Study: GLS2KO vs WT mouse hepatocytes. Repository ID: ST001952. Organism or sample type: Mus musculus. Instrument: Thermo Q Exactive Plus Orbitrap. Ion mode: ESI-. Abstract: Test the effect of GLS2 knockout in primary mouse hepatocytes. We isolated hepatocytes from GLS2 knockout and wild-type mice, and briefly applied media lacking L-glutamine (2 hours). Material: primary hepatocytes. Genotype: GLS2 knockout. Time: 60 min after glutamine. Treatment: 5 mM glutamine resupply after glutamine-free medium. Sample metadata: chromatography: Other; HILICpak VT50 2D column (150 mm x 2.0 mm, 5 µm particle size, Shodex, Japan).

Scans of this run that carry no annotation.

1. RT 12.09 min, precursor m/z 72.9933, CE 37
57.971 (71), 72.993 (100)

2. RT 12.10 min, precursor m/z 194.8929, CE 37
126.905 (100), 194.893 (4)

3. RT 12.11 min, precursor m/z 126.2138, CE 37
51.633 (22), 70.799 (23), 80.386 (24), 105.170 (24), 126.214 (100)

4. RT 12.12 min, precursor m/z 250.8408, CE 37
100.946 (100), 126.905 (13), 250.840 (13)

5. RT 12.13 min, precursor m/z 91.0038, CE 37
57.539 (37), 60.974 (42), 64.447 (43), 67.538 (41), 71.557 (100), 71.561 (45)

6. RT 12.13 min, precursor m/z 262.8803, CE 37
51.269 (7), 72.523 (13), 98.085 (7), 122.684 (6), 126.905 (100), 170.243 (7), 194.893 (27), 230.698 (6)

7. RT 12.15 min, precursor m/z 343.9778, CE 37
52.506 (5), 54.889 (5), 63.154 (5), 71.879 (20), 72.724 (5), 98.949 (100), 108.914 (4), 126.511 (4), 217.318 (5), 225.567 (4), 230.333 (6)

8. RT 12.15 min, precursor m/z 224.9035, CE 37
71.197 (8), 126.905 (100)

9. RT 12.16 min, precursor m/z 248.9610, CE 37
98.949 (100), 112.986 (5), 126.905 (11)

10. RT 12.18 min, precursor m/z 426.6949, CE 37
60.442 (6), 71.363 (9), 71.366 (36), 74.458 (9), 100.518 (8), 126.906 (76), 160.220 (7), 177.520 (7), 276.800 (100), 338.280 (8)

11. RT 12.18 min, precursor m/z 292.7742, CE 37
107.887 (5), 126.905 (100), 134.955 (4), 292.774 (37)

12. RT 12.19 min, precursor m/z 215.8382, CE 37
64.957 (2), 72.354 (2), 126.905 (56), 185.766 (1), 215.838 (100)
